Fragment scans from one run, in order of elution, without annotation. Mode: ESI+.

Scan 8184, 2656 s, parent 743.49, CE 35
peak_list = {243.26: 7, 311.33: 6, 317.41: 7, 571.37: 100, 607.04: 13, 655.86: 11, 656.66: 6, 693.60: 18, 724.92: 7, 727.76: 6}

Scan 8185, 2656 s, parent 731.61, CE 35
peak_list = {391.52: 2, 530.25: 3, 548.44: 2, 590.26: 10, 633.57: 2, 654.10: 7, 713.29: 100}

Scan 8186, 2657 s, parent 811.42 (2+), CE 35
peak_list = {666.07: 27, 679.72: 32, 680.43: 63, 722.66: 23, 736.27: 46, 737.07: 100, 788.20: 18, 1164.44: 21, 1165.42: 21, 1222.52: 12}

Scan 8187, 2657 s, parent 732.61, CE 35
peak_list = {342.24: 9, 398.02: 5, 489.56: 9, 577.33: 4, 591.45: 23, 655.57: 12, 670.43: 3, 688.40: 3, 713.72: 20, 714.54: 100}

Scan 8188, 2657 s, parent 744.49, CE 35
peak_list = {312.44: 4, 318.55: 7, 353.57: 5, 501.44: 4, 572.34: 100, 603.46: 18, 608.62: 8, 656.80: 10, 680.13: 5, 726.23: 11}

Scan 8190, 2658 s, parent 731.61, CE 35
peak_list = {530.58: 5, 589.41: 5, 590.31: 7, 606.40: 4, 654.15: 9, 713.43: 100}

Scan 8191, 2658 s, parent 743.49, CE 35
peak_list = {335.24: 5, 404.63: 5, 571.30: 100, 607.24: 18, 636.36: 5, 646.23: 5, 655.55: 7, 656.25: 9, 693.40: 19, 725.46: 10}

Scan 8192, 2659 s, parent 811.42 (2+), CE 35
peak_list = {666.12: 24, 679.75: 29, 680.44: 50, 722.63: 19, 736.22: 38, 736.93: 100, 788.14: 13, 1164.44: 18, 1165.44: 14, 1222.44: 10}

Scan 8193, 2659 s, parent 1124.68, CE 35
peak_list = {864.42: 4, 994.49: 3, 995.58: 9, 1038.58: 7, 1065.75: 29, 1066.56: 100, 1067.68: 10, 1096.54: 3, 1105.64: 5, 1106.57: 26}

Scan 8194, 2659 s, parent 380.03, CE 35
peak_list = {310.15: 13, 311.18: 42, 311.98: 100}

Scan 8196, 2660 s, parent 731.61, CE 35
peak_list = {588.67: 2, 589.58: 4, 590.40: 6, 654.18: 6, 713.39: 100}

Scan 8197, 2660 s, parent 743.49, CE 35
peak_list = {311.00: 10, 317.25: 5, 571.32: 100, 589.50: 5, 607.23: 11, 608.31: 8, 646.55: 5, 655.65: 12, 693.43: 27, 725.14: 7}

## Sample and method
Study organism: Spinacia oleracea
Mass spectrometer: LTQ-FT (Thermo Fisher Scientific)
Sample: treatment: no film; organism: Spinacia oleracea; cultivar: Nihon
Accession: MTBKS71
